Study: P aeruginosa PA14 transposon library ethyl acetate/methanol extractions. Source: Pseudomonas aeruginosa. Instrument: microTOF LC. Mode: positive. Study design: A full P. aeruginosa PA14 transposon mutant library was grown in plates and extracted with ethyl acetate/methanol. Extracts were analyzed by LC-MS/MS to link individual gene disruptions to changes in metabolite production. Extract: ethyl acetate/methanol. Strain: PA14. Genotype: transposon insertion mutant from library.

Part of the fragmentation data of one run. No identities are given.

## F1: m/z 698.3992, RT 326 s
111.043 : 16; 129.055 : 15; 178.083 : 14; 181.150 : 15; 199.167 : 26; 211.124 : 21; 275.109 : 16; 283.273 : 25; 315.105 : 93; 333.127 : 23; 341.264 : 13; 354.207 : 14; 357.185 : 19; 399.194 : 15; 409.290 : 100; 425.216 : 14; 503.244 : 35; 555.351 : 26

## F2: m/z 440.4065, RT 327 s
84.088 : 8; 85.066 : 10; 185.091 : 8; 185.169 : 10; 282.266 : 8; 283.260 : 64; 284.261 : 32; 300.296 : 25; 308.956 : 9; 340.322 : 100; 341.329 : 17; 366.354 : 10; 381.253 : 11; 384.361 : 13; 385.351 : 10; 422.395 : 10; 438.248 : 8; 440.409 : 26

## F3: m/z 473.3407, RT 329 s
201.003 : 6; 206.159 : 7; 219.067 : 8; 251.047 : 9; 286.178 : 10; 294.103 : 4; 315.975 : 5; 332.118 : 6; 336.769 : 8; 351.155 : 6; 363.165 : 6; 420.328 : 7; 456.297 : 7; 471.223 : 4; 473.345 : 100

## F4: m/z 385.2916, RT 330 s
97.060 : 8; 107.083 : 7; 109.104 : 5; 119.089 : 7; 153.132 : 14; 154.128 : 6; 161.129 : 11; 161.186 : 6; 181.158 : 6; 214.189 : 6; 243.168 : 7; 286.178 : 4; 288.198 : 9; 324.325 : 12; 347.213 : 5; 358.153 : 7; 382.337 : 4; 385.293 : 100

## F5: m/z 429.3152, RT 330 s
200.046 : 6; 228.121 : 7; 289.172 : 6; 291.127 : 8; 292.008 : 5; 304.235 : 4; 306.909 : 4; 311.297 : 12; 312.292 : 7; 324.335 : 4; 385.158 : 4; 429.318 : 100

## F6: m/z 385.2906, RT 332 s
95.086 : 15; 97.098 : 7; 153.128 : 13; 161.133 : 11; 163.145 : 17; 192.872 : 8; 197.144 : 7; 199.091 : 7; 211.131 : 8; 244.173 : 7; 275.179 : 9; 291.116 : 8; 324.335 : 7; 332.327 : 8; 340.723 : 8; 345.208 : 9; 382.349 : 10; 385.291 : 100

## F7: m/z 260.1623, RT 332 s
95.086 : 4; 130.064 : 4; 146.052 : 5; 147.071 : 11; 159.068 : 7; 174.049 : 3; 175.062 : 28; 176.063 : 11; 186.054 : 13; 187.056 : 4; 188.075 : 15; 189.041 : 3; 209.080 : 4; 215.104 : 4; 217.090 : 3; 245.100 : 5; 258.148 : 6; 260.163 : 100

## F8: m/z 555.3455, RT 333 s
85.029 : 10; 102.103 : 11; 169.040 : 10; 187.060 : 14; 211.127 : 64; 237.152 : 10; 242.175 : 10; 244.153 : 12; 270.188 : 17; 298.845 : 10; 357.187 : 82; 358.189 : 11; 383.209 : 21; 407.278 : 92; 409.290 : 48; 410.302 : 14; 553.339 : 100; 555.352 : 69

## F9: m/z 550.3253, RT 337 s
161.135 : 11; 171.140 : 29; 176.994 : 11; 185.007 : 21; 187.056 : 39; 191.105 : 11; 211.131 : 96; 221.109 : 13; 227.092 : 15; 253.107 : 17; 288.229 : 12; 299.097 : 12; 308.765 : 13; 313.137 : 14; 357.187 : 100; 358.196 : 12; 407.276 : 96; 408.282 : 13

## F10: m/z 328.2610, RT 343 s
111.117 : 3; 130.064 : 3; 145.047 : 3; 159.068 : 14; 172.072 : 8; 173.083 : 6; 184.077 : 6; 185.077 : 4; 186.090 : 8; 198.088 : 3; 217.071 : 4; 237.103 : 3; 257.139 : 3; 259.116 : 3; 263.115 : 7; 273.143 : 4; 326.237 : 16; 328.264 : 100

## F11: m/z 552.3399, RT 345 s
163.151 : 15; 181.164 : 13; 185.013 : 10; 211.134 : 26; 239.162 : 19; 245.039 : 9; 260.122 : 11; 312.292 : 9; 341.322 : 9; 354.330 : 10; 357.187 : 85; 385.205 : 9; 391.286 : 12; 409.291 : 100; 410.298 : 11; 411.203 : 15; 425.228 : 11; 537.357 : 12

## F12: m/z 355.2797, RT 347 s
132.078 : 31; 160.071 : 60; 172.079 : 72; 173.082 : 82; 185.100 : 28; 188.069 : 31; 199.092 : 36; 269.101 : 35; 295.241 : 23; 331.219 : 24; 347.284 : 25; 352.255 : 25; 353.253 : 19; 355.275 : 100

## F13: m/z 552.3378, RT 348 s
85.028 : 18; 137.128 : 16; 163.145 : 26; 171.001 : 16; 181.055 : 17; 211.128 : 92; 239.159 : 32; 240.160 : 16; 270.190 : 20; 283.256 : 20; 340.318 : 22; 357.190 : 60; 385.209 : 30; 409.287 : 100; 411.190 : 16; 413.222 : 19; 535.326 : 16; 550.619 : 19

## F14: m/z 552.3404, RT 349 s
85.025 : 12; 98.978 : 13; 157.021 : 16; 163.145 : 21; 169.046 : 15; 181.159 : 25; 187.057 : 18; 211.132 : 85; 239.160 : 19; 255.146 : 12; 274.154 : 13; 287.110 : 13; 305.126 : 13; 317.151 : 13; 357.189 : 100; 385.220 : 30; 409.289 : 84; 410.297 : 15

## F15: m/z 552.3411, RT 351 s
95.080 : 7; 153.125 : 14; 163.153 : 9; 169.041 : 7; 171.135 : 10; 181.159 : 21; 203.021 : 10; 211.129 : 65; 229.133 : 7; 239.159 : 35; 253.108 : 7; 255.130 : 12; 263.115 : 8; 273.129 : 8; 340.328 : 10; 357.190 : 62; 385.208 : 10; 409.292 : 100

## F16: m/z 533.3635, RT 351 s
83.085 : 5; 93.071 : 6; 95.086 : 13; 109.097 : 5; 111.111 : 10; 121.106 : 4; 135.117 : 19; 143.106 : 5; 153.127 : 100; 154.131 : 6; 163.148 : 63; 164.148 : 8; 171.138 : 36; 172.142 : 7; 181.157 : 76; 182.163 : 10; 199.169 : 39; 531.296 : 4

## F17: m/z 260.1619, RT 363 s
130.064 : 5; 147.061 : 7; 159.073 : 6; 174.049 : 3; 175.064 : 48; 176.063 : 11; 184.070 : 4; 186.052 : 4; 187.057 : 5; 188.064 : 6; 189.076 : 4; 200.064 : 3; 252.956 : 4; 260.165 : 100

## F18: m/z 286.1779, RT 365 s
146.063 : 6; 159.073 : 4; 173.091 : 4; 174.049 : 9; 175.065 : 52; 176.059 : 8; 186.056 : 73; 187.052 : 9; 188.067 : 19; 189.070 : 4; 197.082 : 4; 200.077 : 6; 201.084 : 4; 202.092 : 6; 214.077 : 5; 227.131 : 4; 271.133 : 4; 286.180 : 100

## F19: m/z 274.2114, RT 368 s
134.100 : 24; 142.060 : 23; 146.061 : 13; 159.067 : 65; 162.053 : 13; 172.072 : 28; 175.059 : 34; 176.110 : 21; 186.059 : 19; 187.056 : 13; 188.068 : 34; 197.995 : 18; 202.088 : 15; 203.131 : 16; 243.167 : 15; 258.186 : 100; 259.196 : 74; 272.204 : 88

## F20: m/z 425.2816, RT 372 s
216.171 : 7; 232.950 : 7; 263.102 : 9; 280.128 : 5; 283.263 : 7; 289.026 : 12; 299.991 : 6; 307.020 : 21; 308.317 : 8; 315.227 : 6; 324.323 : 5; 343.221 : 8; 368.370 : 5; 423.251 : 6; 423.390 : 10; 425.284 : 100

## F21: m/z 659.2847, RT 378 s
155.063 : 10; 176.064 : 9; 283.113 : 8; 283.273 : 6; 285.197 : 7; 302.181 : 6; 311.290 : 15; 313.307 : 7; 323.176 : 7; 340.182 : 10; 356.936 : 10; 375.240 : 7; 399.207 : 7; 421.269 : 5; 440.706 : 8; 649.394 : 6; 657.379 : 19; 659.288 : 100

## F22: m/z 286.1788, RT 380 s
126.125 : 5; 144.043 : 6; 146.060 : 19; 147.071 : 9; 156.081 : 5; 159.073 : 4; 161.049 : 6; 175.063 : 72; 176.070 : 5; 184.078 : 4; 186.055 : 100; 187.057 : 9; 188.069 : 11; 189.082 : 10; 200.073 : 5; 202.085 : 11; 214.087 : 5; 226.076 : 5

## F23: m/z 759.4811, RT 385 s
177.114 : 7; 184.072 : 100; 185.067 : 7; 188.112 : 6; 189.040 : 6; 283.267 : 8; 311.295 : 15; 312.295 : 12; 339.335 : 8; 341.122 : 6; 377.226 : 8; 421.347 : 5; 426.294 : 8; 427.229 : 9; 481.274 : 8; 538.359 : 9; 641.345 : 6; 757.490 : 8

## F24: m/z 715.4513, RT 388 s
95.086 : 8; 109.102 : 4; 121.109 : 6; 135.117 : 4; 165.159 : 4; 237.219 : 5; 239.241 : 17; 265.254 : 7; 280.267 : 5; 282.277 : 4; 308.291 : 4; 311.294 : 5; 313.276 : 10; 339.288 : 9; 575.500 : 44; 576.511 : 16; 577.518 : 100; 578.518 : 13

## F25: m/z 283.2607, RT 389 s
69.069 : 14; 83.079 : 19; 113.101 : 20; 121.101 : 20; 174.053 : 11; 175.061 : 49; 177.089 : 14; 184.075 : 15; 186.057 : 100; 188.080 : 20; 198.085 : 12; 201.075 : 16; 216.002 : 23

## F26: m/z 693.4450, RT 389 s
125.139 : 13; 153.164 : 10; 177.106 : 10; 237.223 : 42; 239.233 : 30; 260.153 : 13; 283.261 : 17; 293.251 : 11; 311.293 : 28; 312.299 : 11; 338.104 : 11; 549.494 : 100; 550.491 : 41; 551.506 : 74; 552.516 : 31; 566.037 : 12; 690.804 : 13; 693.435 : 38

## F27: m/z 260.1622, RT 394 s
119.089 : 4; 146.061 : 3; 147.066 : 23; 159.064 : 14; 160.176 : 3; 162.053 : 7; 172.083 : 7; 175.062 : 76; 186.056 : 6; 188.070 : 11; 200.099 : 4; 201.083 : 4; 204.105 : 4; 214.114 : 4; 216.039 : 6; 234.002 : 4; 258.142 : 4; 260.165 : 100

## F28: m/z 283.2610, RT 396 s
92.047 : 18; 93.070 : 21; 120.051 : 14; 133.051 : 15; 135.120 : 48; 150.134 : 15; 156.072 : 15; 158.061 : 18; 162.058 : 15; 175.060 : 32; 183.069 : 32; 186.056 : 98; 188.062 : 32; 200.065 : 28; 202.086 : 33; 223.114 : 16; 226.094 : 100; 240.234 : 16

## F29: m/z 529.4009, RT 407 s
125.068 : 9; 190.128 : 12; 193.962 : 10; 211.121 : 7; 256.128 : 6; 273.194 : 8; 274.143 : 11; 361.187 : 6; 393.015 : 5; 393.268 : 7; 450.257 : 9; 509.286 : 7; 525.861 : 6; 526.324 : 8; 527.309 : 10; 527.602 : 8; 529.406 : 100

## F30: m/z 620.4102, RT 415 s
184.113 : 7; 236.240 : 10; 255.231 : 8; 289.215 : 7; 311.292 : 24; 312.303 : 7; 316.243 : 9; 362.351 : 8; 431.257 : 7; 441.295 : 10; 481.372 : 12; 525.277 : 7; 558.510 : 8; 584.889 : 8; 617.427 : 11; 618.337 : 8; 618.572 : 10; 620.413 : 100

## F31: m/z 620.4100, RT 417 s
133.083 : 8; 149.120 : 10; 189.155 : 8; 221.138 : 8; 226.142 : 12; 283.166 : 10; 287.181 : 10; 356.214 : 9; 358.371 : 11; 393.257 : 10; 421.238 : 16; 496.396 : 11; 542.078 : 8; 557.382 : 9; 590.391 : 8; 608.336 : 10; 618.335 : 11; 620.416 : 100

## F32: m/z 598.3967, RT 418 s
159.065 : 10; 199.082 : 9; 199.172 : 10; 260.164 : 13; 286.173 : 12; 288.193 : 9; 298.173 : 10; 312.191 : 17; 312.306 : 11; 381.178 : 10; 443.051 : 8; 457.292 : 9; 475.128 : 10; 497.283 : 10; 573.371 : 10; 596.294 : 28; 596.460 : 9; 598.404 : 100

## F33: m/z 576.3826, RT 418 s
100.021 : 14; 155.102 : 15; 189.128 : 10; 226.037 : 11; 244.173 : 8; 258.142 : 9; 287.214 : 8; 288.186 : 27; 296.151 : 8; 299.054 : 13; 311.291 : 7; 315.166 : 9; 361.115 : 10; 452.317 : 8; 533.336 : 9; 537.313 : 13; 573.386 : 8; 576.388 : 100

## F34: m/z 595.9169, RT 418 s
133.091 : 71; 144.073 : 98; 164.930 : 74; 310.313 : 57; 311.297 : 57; 314.210 : 60; 369.105 : 62; 403.024 : 57; 439.316 : 69; 457.305 : 64; 471.328 : 71; 472.339 : 62; 497.126 : 64; 500.166 : 57; 553.191 : 79; 573.401 : 81; 576.550 : 67; 593.411 : 100

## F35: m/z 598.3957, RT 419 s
127.151 : 6; 144.073 : 15; 178.117 : 6; 212.169 : 5; 236.897 : 6; 265.267 : 6; 287.149 : 5; 314.222 : 6; 376.316 : 4; 377.206 : 7; 458.301 : 5; 463.076 : 5; 485.282 : 5; 498.272 : 5; 526.301 : 5; 554.196 : 5; 596.300 : 16; 598.395 : 100

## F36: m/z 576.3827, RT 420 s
251.245 : 7; 286.188 : 9; 291.116 : 8; 299.142 : 8; 347.177 : 8; 359.192 : 9; 389.134 : 10; 393.219 : 9; 413.300 : 7; 422.290 : 7; 490.957 : 12; 516.506 : 7; 525.292 : 6; 537.323 : 11; 543.259 : 7; 573.417 : 14; 574.440 : 9; 576.386 : 100

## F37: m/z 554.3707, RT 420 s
91.077 : 8; 171.060 : 5; 177.089 : 10; 212.142 : 7; 239.120 : 13; 270.169 : 6; 307.021 : 8; 339.911 : 9; 349.175 : 7; 464.270 : 6; 487.869 : 6; 497.419 : 6; 525.292 : 7; 550.614 : 5; 551.640 : 8; 552.355 : 13; 552.532 : 6; 554.376 : 100

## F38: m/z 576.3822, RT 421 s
116.018 : 8; 163.118 : 10; 205.135 : 8; 242.999 : 6; 317.121 : 7; 356.262 : 9; 362.133 : 8; 368.150 : 6; 389.147 : 6; 404.254 : 7; 445.188 : 6; 487.363 : 6; 515.333 : 6; 537.304 : 11; 537.444 : 7; 544.352 : 7; 559.385 : 8; 576.386 : 100

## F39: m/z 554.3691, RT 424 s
85.096 : 26; 177.106 : 26; 197.118 : 30; 211.140 : 23; 218.115 : 20; 299.338 : 23; 313.172 : 20; 325.266 : 21; 378.222 : 21; 435.304 : 25; 436.382 : 20; 550.496 : 25; 550.619 : 45; 551.368 : 23; 551.625 : 100; 552.315 : 32; 552.423 : 22; 552.650 : 52

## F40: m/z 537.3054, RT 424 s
198.085 : 12; 224.096 : 10; 245.180 : 10; 257.160 : 9; 258.132 : 16; 339.336 : 8; 389.398 : 11; 397.312 : 14; 425.295 : 10; 476.365 : 11; 537.303 : 100

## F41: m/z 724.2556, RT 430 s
241.195 : 3; 311.292 : 8; 359.053 : 3; 399.078 : 5; 415.112 : 7; 417.105 : 3; 433.124 : 5; 493.141 : 3; 579.513 : 3; 667.201 : 19; 668.202 : 7; 669.199 : 8; 683.236 : 100; 684.243 : 28; 685.233 : 35; 686.237 : 8; 721.363 : 4; 722.357 : 3

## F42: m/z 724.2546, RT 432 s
241.194 : 5; 288.187 : 6; 311.290 : 4; 359.046 : 10; 399.085 : 8; 415.098 : 6; 417.102 : 4; 433.107 : 6; 484.426 : 3; 539.410 : 3; 627.161 : 4; 667.199 : 9; 669.201 : 4; 683.233 : 100; 684.235 : 22; 685.229 : 33; 686.240 : 13; 721.366 : 4

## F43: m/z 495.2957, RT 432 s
212.234 : 4; 250.054 : 8; 260.157 : 6; 270.315 : 6; 395.319 : 6; 429.305 : 9; 435.357 : 5; 453.320 : 5; 475.266 : 6; 492.271 : 6; 493.317 : 5; 493.460 : 6; 495.298 : 100

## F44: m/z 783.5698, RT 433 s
281.179 : 3; 301.140 : 11; 391.280 : 11; 392.287 : 7; 393.298 : 98; 394.299 : 22; 395.308 : 5; 413.265 : 100; 414.271 : 27; 415.277 : 7; 431.274 : 2; 455.303 : 2

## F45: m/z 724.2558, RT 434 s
223.048 : 4; 241.199 : 4; 260.165 : 4; 313.003 : 3; 314.206 : 3; 319.145 : 3; 349.066 : 5; 359.039 : 5; 415.108 : 5; 627.170 : 5; 667.201 : 15; 668.197 : 4; 669.200 : 6; 683.237 : 100; 684.238 : 32; 685.233 : 44; 686.234 : 13; 687.206 : 3

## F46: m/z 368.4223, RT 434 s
81.036 : 3; 175.076 : 4; 186.055 : 5; 268.255 : 10; 310.156 : 3; 320.296 : 4; 324.324 : 6; 325.335 : 3; 368.425 : 100

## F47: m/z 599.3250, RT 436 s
172.087 : 1; 175.144 : 1; 260.164 : 5; 261.160 : 1; 268.161 : 1; 286.187 : 1; 309.046 : 1; 349.197 : 1; 352.351 : 1; 442.327 : 1; 467.200 : 1; 475.378 : 1; 506.286 : 1; 509.369 : 1; 584.089 : 1; 597.327 : 2; 597.483 : 1; 599.329 : 100

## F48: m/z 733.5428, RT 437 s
90.064 : 5; 122.092 : 6; 125.132 : 6; 144.074 : 6; 149.128 : 8; 274.173 : 11; 276.163 : 19; 283.263 : 5; 311.294 : 12; 393.326 : 8; 395.329 : 13; 396.334 : 11; 397.358 : 6; 415.312 : 6; 436.222 : 7; 442.234 : 6; 589.521 : 9; 733.549 : 100

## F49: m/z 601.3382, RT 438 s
235.047 : 2; 260.163 : 4; 261.169 : 3; 286.178 : 2; 288.194 : 2; 309.122 : 2; 495.301 : 1; 598.893 : 2; 599.328 : 61; 601.343 : 100

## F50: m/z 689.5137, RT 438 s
121.101 : 9; 144.074 : 8; 177.166 : 7; 189.076 : 7; 259.106 : 10; 275.190 : 9; 284.262 : 8; 286.180 : 19; 317.246 : 8; 447.275 : 8; 450.218 : 7; 498.329 : 7; 505.297 : 7; 555.352 : 9; 685.471 : 9; 686.422 : 10; 687.356 : 10; 689.523 : 100

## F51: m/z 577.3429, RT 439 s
199.127 : 6; 315.110 : 9; 316.121 : 7; 337.099 : 14; 361.285 : 4; 371.174 : 6; 393.165 : 29; 448.367 : 5; 449.228 : 48; 450.237 : 19; 471.952 : 6; 505.286 : 100; 506.293 : 15; 561.344 : 11; 562.352 : 5; 570.505 : 5; 574.422 : 5; 575.354 : 8

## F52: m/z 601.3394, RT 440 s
122.896 : 2; 123.108 : 1; 195.002 : 2; 235.066 : 1; 260.172 : 4; 261.164 : 2; 287.194 : 2; 288.195 : 3; 311.291 : 3; 322.146 : 1; 369.901 : 1; 422.932 : 1; 449.285 : 1; 494.282 : 1; 505.283 : 4; 523.497 : 1; 599.330 : 9; 601.342 : 100

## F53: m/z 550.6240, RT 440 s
95.080 : 3; 189.155 : 3; 247.236 : 3; 249.179 : 3; 298.355 : 15; 299.346 : 4; 330.992 : 2; 387.326 : 2; 428.429 : 2; 476.170 : 3; 509.314 : 24; 510.195 : 2; 510.315 : 6; 511.315 : 4; 511.448 : 3; 545.944 : 3; 547.378 : 2; 550.630 : 100

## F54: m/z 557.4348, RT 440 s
124.079 : 2; 191.988 : 2; 220.068 : 3; 261.131 : 2; 271.155 : 3; 281.047 : 3; 288.195 : 11; 289.205 : 3; 409.318 : 3; 449.772 : 3; 501.307 : 3; 515.405 : 2; 532.313 : 3; 549.016 : 2; 554.428 : 6; 554.901 : 2; 555.315 : 5; 557.440 : 100

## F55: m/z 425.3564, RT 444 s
127.072 : 5; 134.092 : 6; 213.238 : 4; 240.267 : 6; 291.148 : 4; 309.258 : 4; 324.220 : 4; 335.226 : 3; 362.217 : 3; 365.249 : 5; 377.231 : 6; 386.347 : 4; 387.312 : 7; 393.294 : 5; 407.279 : 7; 422.388 : 8; 423.323 : 100; 425.357 : 95

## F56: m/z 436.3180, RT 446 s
194.158 : 2; 229.993 : 2; 324.197 : 2; 347.819 : 3; 351.227 : 5; 364.233 : 3; 380.260 : 17; 394.294 : 2; 407.271 : 3; 408.275 : 2; 415.363 : 2; 420.288 : 6; 421.295 : 4; 422.290 : 3; 423.286 : 2; 433.192 : 2; 434.360 : 3; 436.320 : 100

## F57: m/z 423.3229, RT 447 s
133.105 : 9; 175.160 : 7; 182.105 : 9; 212.243 : 9; 219.218 : 7; 221.053 : 8; 240.304 : 6; 258.029 : 7; 321.140 : 12; 337.342 : 7; 360.086 : 7; 364.286 : 8; 393.282 : 13; 407.294 : 18; 408.300 : 7; 421.224 : 7; 421.351 : 7; 423.326 : 100

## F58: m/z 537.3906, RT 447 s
273.226 : 3; 277.149 : 4; 279.158 : 4; 282.137 : 3; 284.347 : 3; 319.315 : 3; 367.086 : 4; 369.193 : 4; 441.215 : 3; 450.339 : 4; 481.260 : 2; 497.292 : 7; 506.415 : 3; 512.399 : 3; 518.303 : 3; 535.328 : 11; 535.530 : 3; 537.392 : 100

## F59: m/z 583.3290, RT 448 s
176.132 : 8; 219.181 : 6; 225.080 : 12; 229.162 : 8; 242.940 : 12; 296.305 : 9; 386.298 : 7; 389.260 : 9; 415.221 : 10; 463.268 : 6; 497.277 : 28; 498.280 : 22; 539.315 : 11; 541.500 : 7; 542.331 : 6; 566.554 : 6; 580.385 : 8; 583.331 : 100

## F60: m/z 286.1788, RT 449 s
104.051 : 9; 130.064 : 14; 146.059 : 18; 147.060 : 11; 174.059 : 10; 175.063 : 61; 184.078 : 10; 186.057 : 73; 188.074 : 36; 199.101 : 8; 200.069 : 10; 202.080 : 19; 214.096 : 7; 240.166 : 7; 284.337 : 9; 286.176 : 100
